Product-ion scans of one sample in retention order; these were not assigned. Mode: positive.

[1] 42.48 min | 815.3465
184.1208   4 / 194.9759   78 / 219.1937   6 / 311.2550   100 / 312.2449   22 / 483.2098   3 / 559.5150   4 / 596.6025   3 / 630.3023   6 / 686.3521   4 / 759.5978   3 / 769.6689   10 / 770.6185   4 / 797.5538   22 / 798.5942   9

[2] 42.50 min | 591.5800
282.3044   21 / 284.2631   7 / 294.2915   8 / 306.3474   15 / 307.3113   39 / 308.3355   43 / 310.3730   32 / 450.1935   10 / 461.4016   14 / 463.4176   8 / 519.4275   7 / 531.3462   16 / 535.3188   9 / 555.5616   8 / 573.5286   100 / 574.4544   58 / 575.5324   10 / 582.9550   8

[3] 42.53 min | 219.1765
67.0895   14 / 77.1070   10 / 89.1067   6 / 141.0225   100 / 149.1572   21 / 163.1992   19 / 175.1467   9 / 177.1714   8 / 191.1827   24 / 201.2112   29 / 203.1182   16 / 215.0720   6 / 216.1532   10

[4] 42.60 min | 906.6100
383.1941   9 / 490.2773   11 / 559.4969   8 / 621.8879   11 / 622.5480   15 / 623.7017   100 / 625.1816   10 / 626.6866   7 / 650.5090   7 / 663.8997   9 / 678.4020   20 / 696.3108   8 / 706.9436   13 / 745.5457   9 / 850.4546   13 / 878.4834   13 / 883.4531   22 / 889.7585   21

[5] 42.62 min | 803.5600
203.1626   7 / 204.0279   6 / 219.1077   100 / 220.1508   90 / 221.0656   20 / 299.8054   3 / 561.1375   8 / 574.5667   4 / 597.2393   6 / 618.4728   5 / 672.4767   4 / 674.4430   7 / 728.8525   4 / 729.9517   3 / 730.6193   8 / 785.6107   20 / 786.5479   49 / 788.6329   4

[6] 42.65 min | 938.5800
433.4989   4 / 583.2676   4 / 599.4296   5 / 604.3884   6 / 611.7266   5 / 653.3641   25 / 654.3201   73 / 655.3008   100 / 657.1819   4 / 739.5740   3 / 853.9901   3 / 923.9631   4 / 929.5378   6

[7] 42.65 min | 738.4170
191.1452   3 / 213.1272   14 / 530.2668   1 / 532.2858   1 / 548.2788   23 / 738.4172   100

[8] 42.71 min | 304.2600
94.9047   14 / 123.0408   16 / 166.2125   18 / 192.1355   14 / 205.2514   14 / 206.1117   44 / 208.2321   14 / 211.0204   12 / 215.2417   18 / 216.0963   17 / 222.9980   11 / 229.0696   13 / 232.2397   11 / 244.1994   13 / 249.2610   13 / 268.2629   12 / 286.2892   100 / 287.2612   42

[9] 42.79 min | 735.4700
103.8613   6 / 105.0523   7 / 107.0503   28 / 112.9026   6 / 153.0240   6 / 163.1133   18 / 184.0751   100 / 185.0795   13 / 192.8627   7 / 219.1767   26 / 221.1299   7 / 336.1491   7 / 400.1541   38 / 450.7217   6 / 494.1975   37 / 570.7059   7

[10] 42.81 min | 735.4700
184.0536   14 / 270.7594   4 / 400.1855   5 / 408.1027   4 / 450.9282   5 / 472.9392   4 / 494.2682   100 / 546.3352   14 / 591.4417   4 / 621.2393   11 / 622.4622   30 / 637.5944   5 / 700.2413   12 / 715.8070   6 / 717.6554   12 / 718.5857   21 / 720.0645   5 / 720.7760   4

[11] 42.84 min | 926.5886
424.4286   26 / 464.8433   80 / 471.3588   26 / 603.6787   26 / 643.5756   79 / 658.5474   25 / 660.4664   66 / 683.6875   49 / 718.3522   30 / 747.6882   25 / 784.3038   31 / 797.6577   24 / 821.4854   28 / 846.6807   39 / 855.4655   39 / 870.4629   51 / 908.5745   100 / 915.6177   44

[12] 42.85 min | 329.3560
98.9853   31 / 99.0274   100 / 175.0170   14 / 195.0377   7 / 268.2664   7 / 273.0368   6

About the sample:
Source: Mus musculus
Acquired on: LTQ Orbitrap Velos
Preparation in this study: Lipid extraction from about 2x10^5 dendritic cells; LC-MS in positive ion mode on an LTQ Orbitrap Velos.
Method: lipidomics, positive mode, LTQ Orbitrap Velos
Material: dendritic cells
Time: 0 h
Treatment: untreated
Study: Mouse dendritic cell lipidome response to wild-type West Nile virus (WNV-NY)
